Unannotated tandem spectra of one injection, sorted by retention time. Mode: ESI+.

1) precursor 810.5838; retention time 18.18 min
[
187.0815 (3%)
186.0778 (20%)
185.0770 (29%)
184.0735 (100%)
124.9999 (4%)
]

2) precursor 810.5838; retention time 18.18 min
[
187.0395 (3%)
185.9884 (18%)
184.9816 (31%)
183.9886 (100%)
]

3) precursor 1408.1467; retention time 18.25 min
[
888.5979 (16%)
887.5935 (75%)
886.6014 (52%)
718.5813 (3%)
717.5564 (4%)
705.5433 (19%)
704.5570 (100%)
703.5735 (95%)
686.5842 (4%)
685.5701 (3%)
]

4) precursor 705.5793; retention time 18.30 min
[
186.0776 (10%)
185.0769 (25%)
184.0732 (100%)
124.9998 (3%)
]

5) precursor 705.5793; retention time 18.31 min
[
687.4892 (12%)
686.4526 (5%)
186.0372 (11%)
185.0152 (28%)
183.9985 (100%)
]

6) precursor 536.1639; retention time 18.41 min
[
503.1073 (3%)
415.0369 (57%)
359.0286 (12%)
355.0697 (3%)
344.9765 (17%)
341.0177 (16%)
326.9656 (12%)
299.0616 (75%)
281.0512 (100%)
239.0949 (5%)
225.0430 (3%)
223.0637 (11%)
221.0844 (14%)
167.0555 (7%)
149.0448 (53%)
147.0656 (15%)
]

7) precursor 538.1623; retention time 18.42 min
[
417.0352 (86%)
416.0381 (14%)
361.0263 (15%)
346.9742 (27%)
343.0158 (23%)
328.9632 (17%)
301.0592 (73%)
300.0623 (28%)
299.0618 (64%)
283.0486 (100%)
282.0520 (40%)
281.0513 (88%)
223.0663 (14%)
221.0845 (17%)
167.0555 (12%)
151.0416 (24%)
149.0449 (87%)
147.0656 (22%)
]

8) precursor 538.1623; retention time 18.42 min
[
520.9826 (100%)
505.0047 (45%)
504.1801 (4%)
300.9674 (4%)
298.8839 (3%)
282.9889 (12%)
282.0301 (5%)
280.9719 (10%)
]

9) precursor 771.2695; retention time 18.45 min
[
712.3284 (11%)
711.3481 (28%)
587.4263 (2%)
185.0618 (6%)
183.9965 (100%)
]

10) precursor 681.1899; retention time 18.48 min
[
355.0692 (5%)
341.0194 (2%)
311.0985 (4%)
299.0616 (9%)
297.0458 (2%)
285.0085 (3%)
281.0512 (13%)
239.0953 (3%)
237.0795 (100%)
225.0431 (6%)
223.0642 (2%)
221.0844 (9%)
181.0712 (5%)
163.0605 (27%)
149.0448 (10%)
147.0658 (3%)
]

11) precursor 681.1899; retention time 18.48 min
[
459.0893 (11%)
429.0153 (3%)
385.0618 (10%)
355.1053 (3%)
311.0600 (12%)
237.0053 (100%)
222.9707 (3%)
207.0666 (4%)
162.9459 (11%)
]

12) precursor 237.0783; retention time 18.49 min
[
219.1405 (100%)
207.1674 (10%)
179.1398 (21%)
171.1640 (23%)
135.1601 (25%)
123.0226 (8%)
104.1119 (59%)
]

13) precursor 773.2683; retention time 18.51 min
[
738.1826 (2%)
728.1136 (2%)
637.4911 (2%)
566.0055 (2%)
407.7072 (2%)
314.8917 (2%)
208.0508 (2%)
186.0775 (12%)
185.0769 (22%)
184.0732 (100%)
164.9564 (2%)
124.9985 (3%)
]

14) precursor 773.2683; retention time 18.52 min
[
755.6683 (4%)
754.6285 (8%)
743.8887 (5%)
714.5519 (10%)
713.4579 (83%)
712.5238 (9%)
674.9664 (6%)
661.4500 (4%)
648.6237 (11%)
621.0770 (4%)
589.5637 (7%)
529.1315 (5%)
483.4730 (7%)
478.4261 (5%)
389.3088 (8%)
186.0089 (15%)
185.0794 (36%)
184.0171 (100%)
]

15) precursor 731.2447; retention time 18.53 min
[
312.0987 (2%)
311.0976 (4%)
238.0799 (44%)
237.0794 (100%)
185.0767 (14%)
184.0733 (99%)
163.0602 (3%)
124.9996 (2%)
]

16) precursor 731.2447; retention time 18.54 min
[
712.5703 (3%)
682.0690 (100%)
238.1492 (5%)
237.1484 (10%)
185.0517 (5%)
184.0190 (23%)
]

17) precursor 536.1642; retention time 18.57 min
[
503.1077 (4%)
415.0369 (57%)
359.0288 (12%)
355.0707 (2%)
344.9765 (16%)
341.0178 (15%)
326.9656 (11%)
299.0617 (70%)
281.0512 (100%)
239.0952 (4%)
225.0429 (4%)
223.0639 (11%)
221.0845 (14%)
167.0554 (7%)
149.0448 (52%)
147.0656 (14%)
]

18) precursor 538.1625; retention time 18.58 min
[
417.0344 (100%)
416.0376 (17%)
415.0369 (13%)
361.0250 (12%)
346.9733 (20%)
343.0154 (24%)
328.9621 (15%)
301.0590 (74%)
300.0620 (27%)
299.0615 (67%)
283.0482 (97%)
282.0513 (39%)
281.0512 (90%)
223.0655 (11%)
221.0843 (14%)
151.0418 (26%)
149.0448 (89%)
147.0652 (22%)
]

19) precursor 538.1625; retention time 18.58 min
[
520.9888 (100%)
505.0295 (44%)
504.1819 (5%)
300.9915 (3%)
298.9463 (3%)
282.9662 (10%)
282.0085 (5%)
280.9553 (10%)
]

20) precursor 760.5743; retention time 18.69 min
[
701.5543 (9%)
185.9505 (11%)
184.9416 (29%)
183.9682 (100%)
]

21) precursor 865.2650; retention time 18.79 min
[
830.2234 (51%)
816.1583 (86%)
815.0227 (24%)
805.4008 (15%)
578.0746 (20%)
577.0294 (13%)
519.5464 (14%)
504.1915 (41%)
503.1259 (19%)
446.1704 (28%)
445.1788 (13%)
430.1638 (24%)
429.1047 (26%)
372.0948 (19%)
371.2071 (29%)
356.0752 (94%)
355.0217 (100%)
281.1456 (34%)
]

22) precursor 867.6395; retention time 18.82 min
[
831.9327 (4%)
818.2219 (11%)
817.5948 (3%)
810.1121 (5%)
809.4838 (100%)
808.5344 (8%)
782.6384 (7%)
428.9549 (2%)
372.1340 (2%)
358.0634 (5%)
357.1242 (11%)
356.1136 (4%)
355.2434 (3%)
]

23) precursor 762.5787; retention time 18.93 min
[
187.0813 (10%)
186.0777 (47%)
185.0769 (45%)
184.0733 (100%)
124.9998 (3%)
]

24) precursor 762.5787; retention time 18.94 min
[
188.0771 (2%)
187.0468 (11%)
186.0232 (59%)
185.0482 (56%)
184.0432 (100%)
]

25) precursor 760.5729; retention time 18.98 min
[
186.0470 (12%)
185.0560 (26%)
184.0638 (100%)
]

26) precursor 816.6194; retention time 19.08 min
[
784.0246 (5%)
699.9694 (5%)
554.3431 (5%)
547.0226 (6%)
506.1796 (5%)
504.3474 (10%)
503.3322 (8%)
502.3287 (16%)
401.6778 (5%)
394.3388 (5%)
242.1413 (5%)
184.0731 (100%)
176.8612 (5%)
149.0599 (4%)
93.0504 (5%)
]

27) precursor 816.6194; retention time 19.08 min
[
799.5720 (10%)
798.5110 (4%)
786.5980 (2%)
759.8304 (2%)
758.5522 (100%)
757.5416 (10%)
684.9114 (3%)
676.9266 (4%)
675.5915 (25%)
674.8574 (19%)
663.9865 (7%)
633.7395 (4%)
526.4531 (5%)
505.5341 (4%)
504.4055 (11%)
503.3862 (8%)
502.2999 (12%)
184.0654 (11%)
]

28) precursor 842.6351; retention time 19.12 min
[
810.5626 (3%)
784.5065 (100%)
783.3673 (73%)
659.4721 (13%)
183.9937 (8%)
]

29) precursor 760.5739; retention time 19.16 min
[
186.0463 (10%)
185.0513 (28%)
184.0247 (100%)
]

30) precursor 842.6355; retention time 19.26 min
[
783.4911 (14%)
754.1136 (5%)
659.5001 (100%)
637.5196 (19%)
596.0298 (4%)
524.7771 (5%)
444.6577 (6%)
426.6521 (6%)
411.9775 (5%)
322.0698 (5%)
184.0736 (63%)
165.1853 (4%)
146.9816 (50%)
]

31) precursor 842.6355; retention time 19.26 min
[
824.5399 (5%)
810.5833 (4%)
784.5331 (46%)
783.4490 (100%)
782.6559 (11%)
781.1932 (2%)
775.5911 (3%)
659.5461 (19%)
657.6021 (2%)
184.0373 (3%)
]

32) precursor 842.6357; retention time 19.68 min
[
842.6475 (12%)
825.4810 (3%)
824.5269 (8%)
806.4326 (5%)
798.7598 (3%)
788.8060 (3%)
784.5694 (100%)
783.5169 (59%)
782.6232 (10%)
781.7661 (3%)
776.6418 (2%)
701.6842 (4%)
659.5759 (2%)
657.6437 (7%)
528.3929 (6%)
504.4240 (3%)
184.0851 (4%)
]

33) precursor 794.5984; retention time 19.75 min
[
735.4705 (58%)
613.5901 (4%)
611.4762 (15%)
553.3253 (3%)
528.3746 (3%)
527.3002 (7%)
526.2855 (4%)
507.3831 (2%)
264.2518 (2%)
186.0752 (4%)
185.0050 (20%)
184.0200 (100%)
]

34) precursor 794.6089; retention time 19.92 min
[
735.3707 (100%)
611.4684 (24%)
184.0170 (75%)
]

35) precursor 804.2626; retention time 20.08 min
[
755.1877 (100%)
754.3163 (13%)
533.1512 (5%)
311.1063 (3%)
237.0813 (28%)
207.0455 (2%)
]

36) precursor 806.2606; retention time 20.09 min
[
623.5010 (6%)
313.0955 (3%)
312.0990 (2%)
311.0976 (5%)
239.0758 (28%)
238.0798 (26%)
237.0793 (100%)
223.0641 (3%)
184.0730 (4%)
163.0606 (3%)
146.9817 (3%)
]

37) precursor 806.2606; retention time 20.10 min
[
757.0609 (100%)
756.1831 (13%)
747.4637 (16%)
623.5135 (5%)
535.0342 (3%)
310.9922 (2%)
238.9771 (5%)
237.9782 (6%)
237.0048 (17%)
]

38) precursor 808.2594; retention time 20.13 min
[
624.5048 (6%)
313.0955 (6%)
312.0987 (3%)
311.0989 (4%)
241.0727 (4%)
240.0770 (15%)
239.0760 (68%)
238.0800 (47%)
237.0795 (100%)
223.0643 (3%)
184.0733 (31%)
163.0605 (3%)
146.9818 (5%)
]

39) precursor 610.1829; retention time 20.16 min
[
489.0562 (2%)
418.9956 (6%)
415.0373 (11%)
400.9848 (18%)
355.0703 (100%)
344.9770 (4%)
326.9660 (3%)
299.0620 (16%)
285.0100 (27%)
281.0515 (23%)
266.9992 (13%)
239.0953 (11%)
225.0432 (2%)
221.0846 (35%)
167.0556 (2%)
149.0450 (18%)
147.0658 (5%)
]

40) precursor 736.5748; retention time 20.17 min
[
186.0777 (10%)
185.0770 (25%)
184.0734 (100%)
124.9998 (3%)
]

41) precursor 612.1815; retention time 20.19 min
[
417.0352 (14%)
402.9830 (17%)
357.0680 (100%)
356.0708 (47%)
355.0704 (65%)
301.0595 (9%)
299.0621 (12%)
287.0070 (14%)
285.0101 (21%)
283.0488 (13%)
282.0524 (8%)
281.0514 (19%)
266.9992 (9%)
239.0952 (10%)
223.0808 (14%)
222.0852 (10%)
221.0846 (39%)
149.0451 (22%)
]

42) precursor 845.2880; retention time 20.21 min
[
833.5838 (7%)
832.5961 (14%)
798.5186 (4%)
797.5074 (14%)
786.5261 (56%)
785.5327 (100%)
784.6187 (26%)
782.7927 (4%)
757.6346 (16%)
756.5781 (23%)
743.4387 (5%)
662.2697 (7%)
661.4922 (11%)
608.8044 (6%)
551.5057 (13%)
550.3466 (11%)
506.5523 (4%)
184.0999 (36%)
]

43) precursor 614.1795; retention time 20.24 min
[
597.0557 (6%)
580.9732 (14%)
375.1826 (3%)
374.1561 (3%)
373.0777 (5%)
358.9962 (72%)
358.0195 (49%)
357.0333 (100%)
356.0191 (24%)
355.0300 (17%)
285.0533 (3%)
284.1325 (2%)
282.9858 (6%)
282.0525 (2%)
281.0989 (3%)
223.0658 (4%)
221.0072 (4%)
]

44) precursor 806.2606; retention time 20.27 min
[
313.0956 (3%)
312.0990 (2%)
311.0981 (6%)
239.0759 (25%)
238.0802 (27%)
237.0796 (100%)
223.0642 (3%)
184.0733 (8%)
163.0607 (4%)
]

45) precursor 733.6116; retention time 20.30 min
[
186.0776 (10%)
185.0768 (26%)
184.0732 (100%)
124.9996 (2%)
]

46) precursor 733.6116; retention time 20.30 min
[
715.6920 (16%)
186.0663 (10%)
185.0525 (34%)
184.0434 (100%)
]

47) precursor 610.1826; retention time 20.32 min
[
489.0573 (2%)
418.9954 (5%)
415.0368 (11%)
400.9843 (15%)
355.0700 (100%)
344.9763 (4%)
326.9661 (2%)
299.0617 (14%)
285.0098 (20%)
281.0513 (20%)
266.9991 (9%)
239.0951 (10%)
221.0844 (30%)
149.0449 (16%)
147.0656 (4%)
]

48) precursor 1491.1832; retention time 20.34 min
[
1433.0631 (4%)
944.5869 (100%)
943.5663 (93%)
884.5425 (3%)
775.6387 (8%)
774.5885 (10%)
761.5322 (79%)
760.5338 (93%)
745.6476 (3%)
732.5809 (45%)
731.5518 (65%)
713.6667 (4%)
]

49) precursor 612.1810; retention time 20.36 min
[
417.0334 (14%)
402.9827 (17%)
357.0675 (100%)
356.0704 (40%)
355.0697 (60%)
301.0594 (9%)
299.0611 (12%)
287.0067 (14%)
286.0100 (7%)
285.0099 (16%)
283.0482 (11%)
281.0504 (15%)
266.9986 (8%)
239.0954 (10%)
223.0811 (12%)
222.0844 (9%)
221.0844 (31%)
149.0447 (20%)
]

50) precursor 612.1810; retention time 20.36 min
[
595.0836 (3%)
594.4537 (2%)
579.1662 (10%)
373.0067 (5%)
371.9703 (2%)
371.1056 (2%)
356.9919 (100%)
356.0066 (39%)
354.9828 (66%)
283.0662 (5%)
282.0411 (2%)
280.9953 (3%)
221.0254 (5%)
]

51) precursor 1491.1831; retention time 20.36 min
[
943.5520 (100%)
863.6978 (2%)
774.4949 (8%)
760.5433 (85%)
745.6037 (3%)
731.5206 (54%)
713.6133 (4%)
]

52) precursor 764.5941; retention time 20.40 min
[
187.0815 (10%)
186.0778 (47%)
185.0770 (45%)
184.0734 (100%)
124.9998 (4%)
]

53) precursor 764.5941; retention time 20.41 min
[
735.6526 (3%)
636.9468 (5%)
504.3841 (3%)
478.2510 (3%)
188.0630 (3%)
187.0333 (12%)
186.0371 (59%)
185.0214 (56%)
184.0086 (100%)
]

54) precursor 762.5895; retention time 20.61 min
[
378.3162 (3%)
186.0317 (12%)
185.0373 (29%)
183.9964 (100%)
]

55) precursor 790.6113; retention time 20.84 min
[
187.0813 (8%)
186.0777 (39%)
185.0769 (40%)
184.0733 (100%)
124.9998 (4%)
]

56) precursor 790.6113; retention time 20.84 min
[
186.9642 (10%)
185.9732 (38%)
184.9756 (44%)
183.9713 (100%)
]

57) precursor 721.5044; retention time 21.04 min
[
673.5068 (5%)
538.1697 (5%)
490.7426 (4%)
388.4458 (5%)
358.1494 (4%)
320.7417 (4%)
293.0829 (4%)
246.1823 (5%)
203.0632 (4%)
185.0764 (12%)
184.0732 (100%)
183.8520 (4%)
119.9950 (4%)
]

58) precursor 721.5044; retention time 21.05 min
[
704.4745 (22%)
703.4666 (7%)
689.2865 (6%)
663.3333 (9%)
661.3521 (12%)
660.5704 (3%)
659.8738 (4%)
630.7744 (4%)
597.6018 (25%)
596.8015 (14%)
591.3492 (4%)
580.4529 (9%)
579.5524 (3%)
578.5440 (7%)
550.6010 (3%)
478.2928 (4%)
185.0594 (4%)
183.9861 (100%)
]

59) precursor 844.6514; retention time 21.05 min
[
844.6401 (5%)
826.6479 (5%)
786.5229 (100%)
785.4841 (62%)
784.4471 (8%)
702.4368 (3%)
667.6007 (4%)
661.5899 (9%)
550.2844 (9%)
506.4780 (2%)
502.3760 (3%)
183.9677 (21%)
]

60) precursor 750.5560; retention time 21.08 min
[
626.5200 (10%)
625.5240 (3%)
604.5397 (5%)
603.5364 (2%)
186.0779 (7%)
185.0770 (26%)
184.0733 (100%)
146.9818 (22%)
124.9998 (3%)
]

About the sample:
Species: Homo sapiens
Instrument: LTQ Velos ETD
Study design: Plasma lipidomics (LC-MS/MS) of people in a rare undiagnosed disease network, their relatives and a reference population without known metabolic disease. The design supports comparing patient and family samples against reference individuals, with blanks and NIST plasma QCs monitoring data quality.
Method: LC-MS/MS lipidomics positive mode
Clinical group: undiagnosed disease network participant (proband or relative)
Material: blood plasma
Title: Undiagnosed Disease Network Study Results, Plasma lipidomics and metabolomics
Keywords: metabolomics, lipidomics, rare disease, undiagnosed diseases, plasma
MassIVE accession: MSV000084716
